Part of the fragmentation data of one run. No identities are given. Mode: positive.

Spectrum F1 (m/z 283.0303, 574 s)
268.9777 ... 100, 266.9995 ... 18, 220.1075 ... 8, 81.0702 ... 5, 71.0496 ... 5, 184.8477 ... 4, 252.7449 ... 4

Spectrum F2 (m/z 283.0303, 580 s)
268.9779 ... 100, 266.9991 ... 12, 221.9762 ... 7, 81.0706 ... 5, 57.0706 ... 5, 95.0862 ... 4, 109.1023 ... 4, 218.8677 ... 3, 151.1463 ... 3, 83.0496 ... 3, 57.9074 ... 3, 66.9350 ... 3

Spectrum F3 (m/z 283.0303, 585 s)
268.9775 ... 100, 266.9990 ... 17, 81.0704 ... 4, 105.9121 ... 4

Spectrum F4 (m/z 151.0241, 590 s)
81.0705 ... 100, 151.0244 ... 97, 105.0702 ... 97, 95.0860 ... 96, 109.0651 ... 94, 93.0703 ... 64, 67.0549 ... 62, 107.0861 ... 55, 133.1015 ... 54, 79.0548 ... 53, 109.1014 ... 50, 128.0200 ... 48, 95.0496 ... 45, 123.0809 ... 44

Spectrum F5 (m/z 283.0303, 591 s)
268.9778 ... 100, 266.9984 ... 15, 81.0699 ... 4, 267.9628 ... 4, 102.9621 ... 3, 223.1749 ... 3

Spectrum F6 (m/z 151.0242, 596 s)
151.0243 ... 100, 81.0703 ... 82, 95.0858 ... 79, 109.0651 ... 70, 93.0706 ... 52, 109.1014 ... 50, 67.0548 ... 47, 123.0810 ... 45, 128.0192 ... 39, 123.1167 ... 32, 133.1013 ... 31, 141.9514 ... 30, 79.0547 ... 28, 109.9138 ... 28

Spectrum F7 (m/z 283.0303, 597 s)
268.9779 ... 100, 266.9994 ... 12, 219.9347 ... 9, 67.0547 ... 6, 81.0707 ... 5, 69.0705 ... 5

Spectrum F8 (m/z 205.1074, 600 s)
171.0139 ... 100, 155.0189 ... 25, 197.0662 ... 19, 153.0031 ... 19, 137.0083 ... 5, 107.0862 ... 3, 187.1126 ... 3, 121.1018 ... 2, 187.1485 ... 2, 145.1017 ... 2, 179.0552 ... 2, 167.0555 ... 2, 181.0720 ... 2, 95.0859 ... 2

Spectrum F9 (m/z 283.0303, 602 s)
268.9778 ... 100, 266.9996 ... 12, 69.0705 ... 6, 71.0502 ... 5, 81.0705 ... 4, 57.0709 ... 4, 241.8555 ... 4

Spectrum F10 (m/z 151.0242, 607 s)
151.0245 ... 100, 95.0858 ... 76, 105.0703 ... 65, 81.0703 ... 64, 67.0548 ... 56, 93.0700 ... 48, 109.1013 ... 46, 133.1016 ... 34, 95.0498 ... 32, 107.0861 ... 29, 79.0540 ... 26, 91.0544 ... 26, 109.0649 ... 26, 50.0128 ... 25

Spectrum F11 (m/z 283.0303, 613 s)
268.9778 ... 100, 266.9987 ... 16, 221.9805 ... 7, 253.9561 ... 5, 57.0708 ... 5, 81.0699 ... 4, 69.0707 ... 4, 50.0075 ... 4

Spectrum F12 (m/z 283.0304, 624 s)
268.9783 ... 100, 266.9995 ... 15, 222.8446 ... 5, 109.1023 ... 4, 64.0930 ... 3, 61.9685 ... 3

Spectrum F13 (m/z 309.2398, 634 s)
309.2398 ... 100, 81.0704 ... 10, 107.0856 ... 9, 105.0699 ... 8, 95.0859 ... 7, 101.0237 ... 7, 59.0499 ... 7, 67.0546 ... 7, 69.0702 ... 6, 133.9608 ... 5, 224.2549 ... 5, 71.0859 ... 5, 66.9628 ... 5, 108.9993 ... 5

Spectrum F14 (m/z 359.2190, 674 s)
359.2198 ... 100, 218.8591 ... 26, 74.0968 ... 9, 303.3227 ... 7, 324.3138 ... 6, 155.9247 ... 6

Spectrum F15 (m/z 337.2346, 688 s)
337.2337 ... 100, 113.0597 ... 10, 293.1862 ... 9, 319.2238 ... 7, 305.8052 ... 6, 299.7626 ... 6, 231.2765 ... 5, 223.9236 ... 5, 94.1196 ... 5, 318.0746 ... 5

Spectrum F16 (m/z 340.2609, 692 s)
74.0970 ... 100, 98.9846 ... 40, 57.0706 ... 14, 303.3440 ... 10, 155.0471 ... 6, 108.0965 ... 4, 202.7710 ... 4, 67.0365 ... 4

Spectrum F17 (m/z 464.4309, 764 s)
74.0970 ... 100, 303.3371 ... 9, 57.0706 ... 9, 206.2560 ... 6, 450.9147 ... 6, 99.9115 ... 5

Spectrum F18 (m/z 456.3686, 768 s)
171.0140 ... 100, 197.0662 ... 35, 155.0192 ... 27, 153.0032 ... 13, 74.0968 ... 10, 179.0547 ... 7

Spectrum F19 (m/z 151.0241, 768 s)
128.0197 ... 100, 151.0241 ... 86, 95.0859 ... 75, 109.0652 ... 69, 123.0805 ... 44, 105.0703 ... 42, 81.0704 ... 41, 109.1014 ... 38, 100.0246 ... 37, 67.0553 ... 31, 100.0569 ... 30, 136.9128 ... 28

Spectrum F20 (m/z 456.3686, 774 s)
171.0140 ... 100, 197.0658 ... 30, 155.0191 ... 28, 153.0029 ... 18, 137.0083 ... 8, 76.1073 ... 6, 198.8463 ... 6, 102.1277 ... 6, 139.9023 ... 5, 396.8324 ... 5, 131.8762 ... 5

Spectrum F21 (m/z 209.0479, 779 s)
95.0860 ... 100, 209.0477 ... 95, 81.0704 ... 82, 53.9629 ... 59, 166.0263 ... 59

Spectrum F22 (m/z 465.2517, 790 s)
71.0861 ... 100, 57.0705 ... 90, 191.0008 ... 74, 95.0859 ... 60, 433.2035 ... 56, 406.2132 ... 48, 85.1016 ... 43, 436.1907 ... 42, 109.1014 ... 41, 405.2047 ... 40, 391.1953 ... 38, 110.0366 ... 37, 81.0700 ... 36, 224.2702 ... 34

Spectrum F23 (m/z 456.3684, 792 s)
171.0139 ... 100, 197.0661 ... 35, 155.0187 ... 18, 219.9603 ... 12, 153.0030 ... 12, 219.9371 ... 10, 303.3091 ... 8, 236.8077 ... 6, 335.2019 ... 6

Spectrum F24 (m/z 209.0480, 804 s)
73.0601 ... 100

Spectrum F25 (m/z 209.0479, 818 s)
120.0711 ... 100, 65.0430 ... 99, 197.0451 ... 94

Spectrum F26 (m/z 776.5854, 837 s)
74.0971 ... 100, 219.9455 ... 11, 219.9206 ... 10, 57.0708 ... 5

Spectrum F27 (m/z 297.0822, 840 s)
283.0284 ... 100, 218.2746 ... 63, 266.9991 ... 40, 73.0475 ... 27, 287.3062 ... 18

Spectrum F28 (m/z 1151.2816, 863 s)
1151.2891 ... 100, 303.3230 ... 27, 91.0575 ... 16, 287.0070 ... 10, 167.0558 ... 9, 225.0424 ... 8, 303.3587 ... 8, 361.0238 ... 8, 286.0111 ... 7, 356.0718 ... 7

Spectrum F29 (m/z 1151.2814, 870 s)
1151.2849 ... 100, 91.0578 ... 24, 218.9718 ... 19, 285.0102 ... 14, 287.0061 ... 13, 299.0641 ... 10, 303.3395 ... 10, 301.0614 ... 9, 361.0255 ... 8, 355.0689 ... 7, 357.0680 ... 6, 164.0056 ... 6, 111.0245 ... 5

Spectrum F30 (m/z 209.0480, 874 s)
72.0225 ... 100, 55.5786 ... 99, 66.4557 ... 97, 62.2441 ... 93, 92.6185 ... 90, 143.5331 ... 88, 135.5862 ... 84, 124.7908 ... 81

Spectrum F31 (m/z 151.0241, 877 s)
151.0243 ... 100, 81.0706 ... 42, 109.1019 ... 41, 95.0860 ... 38, 100.0246 ... 38, 91.0548 ... 36, 109.0648 ... 35, 128.0199 ... 35, 146.0293 ... 33, 133.0279 ... 30, 123.0798 ... 29, 60.8911 ... 29, 100.9192 ... 26

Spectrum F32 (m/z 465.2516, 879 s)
57.0706 ... 100, 191.0012 ... 96, 433.2026 ... 88, 71.0862 ... 87, 95.0856 ... 75, 81.0702 ... 64, 109.1018 ... 63, 436.1886 ... 61, 450.2024 ... 58, 406.2167 ... 54, 85.1018 ... 52, 110.0363 ... 41, 250.2207 ... 38, 181.2105 ... 34

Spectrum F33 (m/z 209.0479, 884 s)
203.9381 ... 100, 123.5353 ... 84, 155.7951 ... 81, 62.8027 ... 74, 70.1575 ... 71

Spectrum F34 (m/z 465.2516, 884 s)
191.0009 ... 100, 57.0705 ... 95, 95.0859 ... 80, 391.1912 ... 67, 406.2141 ... 56, 71.0861 ... 55, 436.1869 ... 49, 110.0368 ... 44, 109.1016 ... 43, 433.2002 ... 40, 85.1016 ... 40, 405.2068 ... 39, 70.9837 ... 33, 133.8634 ... 33

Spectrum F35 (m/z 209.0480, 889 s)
209.0476 ... 100, 203.9373 ... 67, 102.0672 ... 60, 92.9446 ... 59

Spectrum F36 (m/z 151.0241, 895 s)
151.0245 ... 100, 95.0859 ... 88, 128.0197 ... 81, 81.0705 ... 49, 123.0806 ... 44, 109.0650 ... 41, 67.0553 ... 40, 100.0250 ... 40, 60.0152 ... 32

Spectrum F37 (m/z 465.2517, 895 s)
191.0010 ... 100, 57.0704 ... 86, 433.2023 ... 65, 71.0861 ... 62, 406.2132 ... 62, 85.1015 ... 53, 110.0366 ... 52, 405.2109 ... 49, 83.0857 ... 46, 97.1016 ... 39, 407.1278 ... 38, 230.8375 ... 36, 224.2590 ... 36, 171.9825 ... 32

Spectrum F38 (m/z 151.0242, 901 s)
151.0245 ... 100, 128.0194 ... 73, 95.0855 ... 50, 100.0247 ... 45, 81.0707 ... 41, 109.0649 ... 38, 121.8580 ... 27

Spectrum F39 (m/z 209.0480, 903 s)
203.9370 ... 100, 192.8008 ... 64, 86.1095 ... 59

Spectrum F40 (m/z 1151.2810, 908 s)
1151.2810 ... 100, 303.3356 ... 19, 91.0576 ... 14, 300.0628 ... 6, 355.0717 ... 5, 287.0061 ... 5, 301.0601 ... 5, 127.9169 ... 5, 285.0100 ... 5, 167.0547 ... 4, 1136.7836 ... 4, 770.9565 ... 4, 684.5556 ... 4, 196.1994 ... 4

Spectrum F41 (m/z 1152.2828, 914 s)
1152.2838 ... 100, 303.3297 ... 10, 479.8882 ... 7, 714.5823 ... 6, 230.7719 ... 6, 228.1497 ... 6, 160.1641 ... 5, 157.1896 ... 5

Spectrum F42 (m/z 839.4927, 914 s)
839.4934 ... 100, 583.2531 ... 52, 329.0270 ... 14, 270.9856 ... 14, 301.2106 ... 9, 313.2739 ... 6, 66.9222 ... 6, 467.1846 ... 6, 291.3553 ... 6, 789.8418 ... 5, 360.2560 ... 5, 640.2992 ... 5, 64.0259 ... 5, 352.7645 ... 5

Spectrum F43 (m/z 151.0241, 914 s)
128.0193 ... 100, 151.0243 ... 99, 100.0245 ... 56, 81.0704 ... 42, 109.0652 ... 41, 105.0697 ... 41, 95.0859 ... 40, 109.1008 ... 36, 105.0031 ... 33, 79.9654 ... 32, 123.0806 ... 32, 86.9937 ... 26

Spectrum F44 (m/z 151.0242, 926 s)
128.0192 ... 100, 151.0246 ... 70, 100.0247 ... 67, 146.0298 ... 53, 86.9930 ... 38, 67.0549 ... 37, 105.0035 ... 36, 82.0142 ... 34, 81.0703 ... 33, 105.0706 ... 31, 123.0802 ... 28, 118.0348 ... 27

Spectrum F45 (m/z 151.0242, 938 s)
128.0192 ... 100, 151.0231 ... 80, 95.0860 ... 65, 100.0246 ... 56, 87.0920 ... 52, 109.9036 ... 46, 123.0802 ... 42, 118.0345 ... 40, 146.0294 ... 40, 98.0863 ... 40, 54.9489 ... 32, 105.1012 ... 31

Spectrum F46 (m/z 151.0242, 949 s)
151.0241 ... 100, 128.0191 ... 89, 117.9660 ... 72, 81.0706 ... 65, 95.0858 ... 52, 87.0919 ... 46, 93.0372 ... 44, 122.9690 ... 42, 81.9453 ... 40, 86.9930 ... 36, 75.0443 ... 35, 55.9594 ... 34, 128.1180 ... 32

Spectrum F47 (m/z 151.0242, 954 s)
151.0242 ... 100, 128.0193 ... 79, 117.9662 ... 66, 95.0853 ... 43, 81.0701 ... 40, 116.9665 ... 40, 100.0244 ... 37, 140.9822 ... 35, 149.0123 ... 34, 109.0648 ... 32, 116.0742 ... 28, 136.0876 ... 27

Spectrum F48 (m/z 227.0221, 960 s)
86.0968 ... 100, 220.2490 ... 91, 220.2725 ... 84, 69.0704 ... 66, 172.9755 ... 53, 113.9640 ... 51, 102.8578 ... 39

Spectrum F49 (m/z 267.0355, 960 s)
73.0475 ... 100, 91.0578 ... 96, 229.0021 ... 47, 252.9832 ... 27, 265.0210 ... 21, 267.0324 ... 14, 224.2190 ... 12, 227.0226 ... 11, 251.0034 ... 8, 225.0442 ... 8, 95.0855 ... 8, 71.9355 ... 7, 77.9182 ... 7

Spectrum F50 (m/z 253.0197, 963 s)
73.0473 ... 100, 91.0579 ... 95, 197.1176 ... 88, 229.0022 ... 87, 141.0546 ... 61, 219.8660 ... 40, 57.0705 ... 33, 179.1066 ... 26, 230.0281 ... 19, 113.8531 ... 16

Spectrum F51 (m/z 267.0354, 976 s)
91.0579 ... 100, 73.0474 ... 88, 229.0017 ... 39, 252.9835 ... 28, 267.0355 ... 20, 265.0192 ... 20, 227.0226 ... 12, 251.0047 ... 7, 211.0288 ... 7, 247.0120 ... 6, 225.0424 ... 5, 220.2421 ... 4, 220.2650 ... 4, 248.9902 ... 4

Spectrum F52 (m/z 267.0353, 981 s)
91.0579 ... 100, 73.0474 ... 80, 229.0017 ... 36, 267.0350 ... 24, 265.0193 ... 20, 252.9821 ... 18, 227.0224 ... 12, 247.0135 ... 6, 225.0431 ... 5, 211.0267 ... 5, 250.9719 ... 5, 243.0168 ... 3, 251.0023 ... 3, 140.0818 ... 3

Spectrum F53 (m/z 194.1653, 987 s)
194.1649 ... 100, 149.0594 ... 8, 58.0657 ... 7, 56.0502 ... 6, 176.1167 ... 5, 138.1029 ... 5, 136.0856 ... 4, 167.1297 ... 4, 139.1235 ... 4, 135.0441 ... 4, 167.0558 ... 4, 88.8736 ... 4

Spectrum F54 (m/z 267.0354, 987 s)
91.0578 ... 100, 73.0474 ... 89, 229.0015 ... 37, 252.9835 ... 30, 265.0199 ... 23, 267.0353 ... 20, 227.0222 ... 11, 251.0050 ... 6, 247.0130 ... 6, 248.9897 ... 6, 211.0267 ... 5, 225.0422 ... 5, 75.0268 ... 5, 240.9471 ... 4

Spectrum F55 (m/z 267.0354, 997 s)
73.0474 ... 100, 91.0579 ... 98, 229.0019 ... 36, 252.9835 ... 26, 267.0352 ... 21, 265.0196 ... 20, 227.0224 ... 12, 225.0424 ... 8, 251.0051 ... 7, 248.9892 ... 7, 247.0112 ... 7, 211.0277 ... 5, 240.9462 ... 5, 224.2312 ... 5

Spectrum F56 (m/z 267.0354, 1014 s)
91.0579 ... 100, 73.0474 ... 98, 229.0018 ... 38, 252.9832 ... 29, 267.0351 ... 22, 265.0194 ... 21, 227.0206 ... 11, 247.0126 ... 8, 251.0039 ... 7, 248.9882 ... 6, 225.0422 ... 6, 75.0265 ... 5, 240.9461 ... 5, 211.0283 ... 5

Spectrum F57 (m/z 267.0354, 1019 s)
73.0474 ... 100, 91.0578 ... 96, 229.0015 ... 36, 252.9836 ... 26, 265.0201 ... 20, 267.0352 ... 19, 227.0218 ... 11, 211.0272 ... 7, 225.0432 ... 6, 251.0039 ... 6, 247.0120 ... 5, 248.9887 ... 4, 251.9771 ... 4, 220.2515 ... 4

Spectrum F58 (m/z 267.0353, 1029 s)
73.0474 ... 100, 91.0579 ... 98, 229.0013 ... 35, 252.9831 ... 29, 265.0196 ... 18, 267.0347 ... 18, 227.0229 ... 12, 247.0114 ... 8, 240.9469 ... 8, 251.0035 ... 7, 248.9884 ... 6, 211.0276 ... 5, 252.9543 ... 5, 220.2751 ... 5

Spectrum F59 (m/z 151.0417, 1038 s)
151.0401 ... 100, 81.0703 ... 75, 95.0860 ... 58, 109.1012 ... 49, 109.0652 ... 48, 105.0706 ... 35, 73.0475 ... 30, 77.0235 ... 30, 93.0544 ... 28, 91.0576 ... 27, 95.0498 ... 27, 67.0549 ... 24, 95.0567 ... 19

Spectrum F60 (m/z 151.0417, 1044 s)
151.0414 ... 100, 95.0858 ... 66, 109.0652 ... 53, 109.1015 ... 51, 81.0703 ... 47, 93.0547 ... 43, 73.0472 ... 39, 75.0443 ... 35, 95.0336 ... 34, 105.0697 ... 34, 93.0373 ... 34, 93.0699 ... 33, 67.0548 ... 30, 91.0576 ... 27

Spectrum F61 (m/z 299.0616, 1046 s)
285.0277 ... 100, 73.0473 ... 26, 91.0574 ... 17, 225.0424 ... 16, 268.9971 ... 14, 52.9888 ... 14, 180.0672 ... 13, 150.8990 ... 12

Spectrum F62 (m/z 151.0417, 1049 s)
151.0418 ... 100, 95.0857 ... 75, 109.0643 ... 46, 91.0575 ... 42, 81.0705 ... 38, 93.0546 ... 35, 73.0472 ... 32, 75.0266 ... 31, 105.0698 ... 30, 77.0237 ... 27, 75.0441 ... 27, 93.0369 ... 24, 107.0862 ... 24, 95.0339 ... 22

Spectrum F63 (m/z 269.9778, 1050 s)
269.9764 ... 100, 91.0573 ... 7, 267.9977 ... 6, 217.7666 ... 5, 73.0468 ... 4

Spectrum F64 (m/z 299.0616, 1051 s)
285.0284 ... 100, 268.9959 ... 38, 91.0580 ... 19, 283.0492 ... 16, 73.0474 ... 13, 216.9112 ... 13, 175.0529 ... 12, 66.0559 ... 12, 250.2838 ... 12, 57.0156 ... 12, 227.0428 ... 11, 78.8743 ... 11

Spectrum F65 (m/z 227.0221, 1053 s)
221.3314 ... 100, 69.0706 ... 63, 154.1101 ... 40, 72.4609 ... 39, 108.3873 ... 36

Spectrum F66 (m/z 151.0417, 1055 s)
151.0422 ... 100, 95.0861 ... 71, 75.0443 ... 49, 81.0706 ... 49, 93.0550 ... 44, 91.0580 ... 42, 109.0651 ... 39, 73.0476 ... 34, 105.0703 ... 24, 123.0809 ... 23, 77.0236 ... 19, 66.0688 ... 18

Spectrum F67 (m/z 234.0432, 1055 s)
227.0222 ... 100, 211.0273 ... 50, 224.2378 ... 7

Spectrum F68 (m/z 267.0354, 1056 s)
73.0474 ... 100, 91.0578 ... 98, 229.0015 ... 39, 252.9835 ... 24, 265.0194 ... 22, 267.0353 ... 18, 227.0219 ... 10, 251.0044 ... 8, 211.0272 ... 6, 225.0426 ... 6, 240.9467 ... 6, 247.0121 ... 5, 250.9702 ... 4, 75.0272 ... 3

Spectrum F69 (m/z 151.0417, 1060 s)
151.0414 ... 100, 95.0862 ... 53, 109.1016 ... 47, 109.0655 ... 46, 75.0269 ... 37, 105.0700 ... 35, 73.0475 ... 35, 93.0549 ... 34, 95.0343 ... 25, 81.0706 ... 24, 100.9360 ... 22, 95.0630 ... 18

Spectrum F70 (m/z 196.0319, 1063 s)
196.0333 ... 100, 146.6723 ... 81, 78.2657 ... 77, 79.4815 ... 73

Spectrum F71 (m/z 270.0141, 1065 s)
91.0572 ... 100, 73.0471 ... 87, 267.9974 ... 84, 224.2323 ... 70, 255.9601 ... 56, 220.0018 ... 41, 95.8748 ... 40

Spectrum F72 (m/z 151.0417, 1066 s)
151.0412 ... 100, 95.0861 ... 55, 93.0548 ... 48, 75.0444 ... 40, 109.1014 ... 35, 91.0583 ... 34, 73.0476 ... 32, 81.0702 ... 31, 95.0343 ... 30, 105.0701 ... 30, 67.0548 ... 28, 123.0801 ... 27, 109.0653 ... 26, 93.0370 ... 24

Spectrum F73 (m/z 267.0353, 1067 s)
91.0578 ... 100, 73.0474 ... 94, 229.0014 ... 37, 252.9830 ... 26, 265.0194 ... 22, 267.0351 ... 18, 227.0224 ... 11, 251.0042 ... 8, 240.9468 ... 7, 211.0275 ... 6, 225.0426 ... 6, 247.0130 ... 5, 248.9893 ... 5, 217.8439 ... 4

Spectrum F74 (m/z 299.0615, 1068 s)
285.0286 ... 100, 268.9964 ... 41, 283.0503 ... 39, 91.0577 ... 29, 73.0475 ... 24, 227.0399 ... 16, 181.0929 ... 15, 120.1145 ... 14, 75.8861 ... 14, 73.0186 ... 13, 185.8821 ... 13, 95.1323 ... 12

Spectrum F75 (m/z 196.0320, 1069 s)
193.9817 ... 100, 196.0334 ... 94, 90.8627 ... 70, 132.9921 ... 68

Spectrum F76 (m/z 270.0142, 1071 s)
73.0472 ... 100, 267.9995 ... 91, 91.0574 ... 64

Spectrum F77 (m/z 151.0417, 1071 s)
151.0410 ... 100, 95.0858 ... 53, 73.0473 ... 48, 93.0546 ... 44, 81.0705 ... 39, 75.0441 ... 37, 95.0336 ... 25, 109.1012 ... 23, 123.0810 ... 23, 91.0581 ... 21, 109.0650 ... 21, 100.9352 ... 19, 67.0550 ... 16, 81.9385 ... 15

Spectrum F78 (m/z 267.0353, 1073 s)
91.0578 ... 100, 73.0474 ... 99, 229.0013 ... 41, 252.9830 ... 27, 267.0352 ... 21, 265.0198 ... 20, 227.0222 ... 11, 251.0026 ... 7, 225.0420 ... 7, 240.9469 ... 7, 211.0273 ... 6, 247.0129 ... 5, 250.9694 ... 5, 248.9899 ... 3

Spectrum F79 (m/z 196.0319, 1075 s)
196.0338 ... 100, 120.4923 ... 62

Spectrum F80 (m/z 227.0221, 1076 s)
224.2696 ... 100, 227.0203 ... 70, 86.0967 ... 66, 84.9292 ... 63

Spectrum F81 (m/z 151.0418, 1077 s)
151.0412 ... 100, 95.0860 ... 50, 93.0548 ... 42, 81.0706 ... 40, 75.0442 ... 34, 73.0475 ... 30, 123.0806 ... 30, 75.0268 ... 28, 91.0579 ... 25, 109.0652 ... 22, 95.0341 ... 19, 135.0121 ... 18, 63.0718 ... 17, 67.0551 ... 17

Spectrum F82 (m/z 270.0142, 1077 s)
267.9984 ... 100, 73.0474 ... 81, 91.0574 ... 61, 224.2301 ... 45, 230.9954 ... 39, 141.9124 ... 33, 74.0467 ... 31

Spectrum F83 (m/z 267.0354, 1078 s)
91.0578 ... 100, 73.0474 ... 92, 229.0016 ... 37, 252.9830 ... 29, 267.0345 ... 25, 265.0197 ... 25, 227.0222 ... 11, 211.0270 ... 8, 225.0422 ... 7, 240.9473 ... 7, 251.0027 ... 6, 247.0118 ... 5, 250.9692 ... 4, 220.9830 ... 3

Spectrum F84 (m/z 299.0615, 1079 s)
285.0283 ... 100, 268.9999 ... 25, 195.9550 ... 17, 283.0496 ... 17, 113.9111 ... 16, 91.0576 ... 15, 227.0393 ... 14

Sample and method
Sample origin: Oscillatoria acuminata PCC 6304
MS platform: Q Exactive HF
Study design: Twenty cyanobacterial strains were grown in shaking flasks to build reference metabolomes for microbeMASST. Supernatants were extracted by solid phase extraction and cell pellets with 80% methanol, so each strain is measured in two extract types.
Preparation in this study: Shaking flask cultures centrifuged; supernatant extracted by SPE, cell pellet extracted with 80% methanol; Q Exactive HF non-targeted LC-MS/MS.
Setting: shaking flask culture
Material: culture supernatant
Extract: solid phase extraction
Title: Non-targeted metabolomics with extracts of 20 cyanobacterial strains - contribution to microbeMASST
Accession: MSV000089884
